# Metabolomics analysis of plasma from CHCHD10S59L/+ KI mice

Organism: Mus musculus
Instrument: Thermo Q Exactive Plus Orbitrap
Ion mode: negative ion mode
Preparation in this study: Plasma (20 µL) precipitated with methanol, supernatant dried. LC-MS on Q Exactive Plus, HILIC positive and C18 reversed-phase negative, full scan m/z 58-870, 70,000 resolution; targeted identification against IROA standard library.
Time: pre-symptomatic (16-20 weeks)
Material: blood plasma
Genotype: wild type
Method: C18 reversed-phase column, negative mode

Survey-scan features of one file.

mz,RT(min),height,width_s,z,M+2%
205.839,1.60,2.2e5,5,-,-
231.932,1.60,2.0e5,9,-,-
261.851,1.60,1.8e5,4,-,-
239.903,1.60,1.6e5,6,-,-
129.038,1.61,7.2e5,4,1,-
157.862,1.61,1.8e5,4,-,-
288.878,1.61,8.2e5,3,1,96
207.836,1.61,2.2e5,4,-,-
272.958,1.61,2.0e5,3,-,-
152.022,1.62,2.5e5,3,-,-
292.872,1.62,2.5e5,3,-,-
257.820,1.62,2.2e5,4,-,-
196.028,1.62,2.1e5,10,-,-
352.015,1.62,2.4e5,6,-,-
118.926,1.63,4.4e5,18,-,-
108.019,1.63,2.7e5,4,-,-
351.016,1.63,2.2e5,18,-,-
220.003,1.63,2.6e5,13,-,-
268.044,1.63,1.9e5,4,-,-
250.952,1.64,9.5e5,4,-,-
286.993,1.64,2.3e5,39,-,-
269.053,1.64,2.2e5,3,-,-
116.984,1.64,1.8e5,3,-,-
214.950,1.64,3.3e5,3,-,-
227.960,1.65,9.0e5,5,-,-
114.933,1.65,8.0e5,35,-,-
298.974,1.65,2.3e5,4,-,-
404.017,1.65,2.3e5,6,-,-
499.978,1.65,2.0e5,5,-,-
331.072,1.65,6.1e5,5,1,-
371.001,1.65,5.6e5,27,-,-
290.966,1.65,2.1e5,4,-,-
432.121,1.66,3.7e5,3,1,-
484.004,1.66,3.6e5,5,1,-
646.028,1.66,2.6e5,3,1,-
258.032,1.66,2.0e5,3,-,-
253.910,1.66,1.8e5,6,-,-
130.086,1.66,7.7e5,6,-,-
273.003,1.66,6.7e5,5,1,-
337.003,1.66,3.0e5,4,-,-
285.963,1.67,3.2e5,4,-,-
217.944,1.67,5.6e5,4,-,-
323.935,1.67,4.5e5,5,-,-
235.919,1.67,3.5e5,5,-,-
210.019,1.67,2.6e5,10,-,-
412.062,1.67,2.5e5,4,-,-
272.994,1.67,2.5e5,4,-,-
304.034,1.67,2.0e5,5,-,-
206.915,1.67,1.9e5,6,-,-
257.948,1.67,1.8e5,6,-,-
347.031,1.68,4.9e5,5,1,-
301.026,1.68,4.3e5,5,-,-
153.868,1.68,3.9e5,6,-,-
200.971,1.68,3.2e5,6,-,-
155.865,1.68,2.6e5,8,-,-
275.866,1.68,2.0e5,5,-,-
208.916,1.68,1.8e5,2,-,-
199.941,1.68,2.1e5,5,-,-
233.947,1.68,7.5e5,8,-,-
267.899,1.68,7.0e5,6,-,-
236.969,1.68,4.3e5,5,-,-
251.913,1.69,6.0e5,7,-,-
175.024,1.69,2.6e5,6,-,-
259.963,1.69,3.3e5,7,-,-
354.013,1.69,2.5e5,20,-,-
383.957,1.69,2.1e5,50,-,-
245.878,1.69,1.7e5,7,-,-
243.881,1.70,1.0e6,7,-,-
367.011,1.70,9.8e5,29,-,-
99.925,1.70,6.4e5,4,-,-
160.061,1.70,2.6e5,5,-,-
278.864,1.70,1.7e5,4,-,-
201.802,1.71,5.0e5,21,-,-
124.006,1.72,1.9e5,12,-,-
368.010,1.72,8.2e5,30,-,-
185.056,1.72,3.3e5,7,-,-
279.768,1.73,1.7e5,13,-,-
156.894,1.73,1.6e5,3,-,-
356.007,1.74,3.3e5,18,-,-
331.996,1.75,3.1e5,35,-,-
235.072,1.75,2.9e5,4,1,-
460.923,1.76,5.8e5,10,1,-
160.841,1.76,3.3e5,35,-,-
162.838,1.76,3.1e5,37,-,-
99.925,1.77,4.9e5,3,-,-
277.771,1.77,1.7e5,16,-,-
129.018,1.77,2.5e5,10,-,-
207.836,1.78,8.6e5,10,-,-
161.849,1.78,1.8e5,9,-,-
356.112,1.79,4.3e5,6,1,-
193.815,1.79,2.1e5,22,-,-
188.056,1.79,7.5e5,5,1,-
215.886,1.79,3.1e5,10,-,-
307.178,1.79,2.1e5,3,-,-
124.890,1.79,1.8e5,11,-,-
122.893,1.80,5.3e5,13,-,-
215.868,1.80,2.6e5,10,-,-
290.089,1.81,3.2e5,8,-,-
159.859,1.81,2.6e5,11,-,-
259.817,1.81,2.6e5,60,-,-
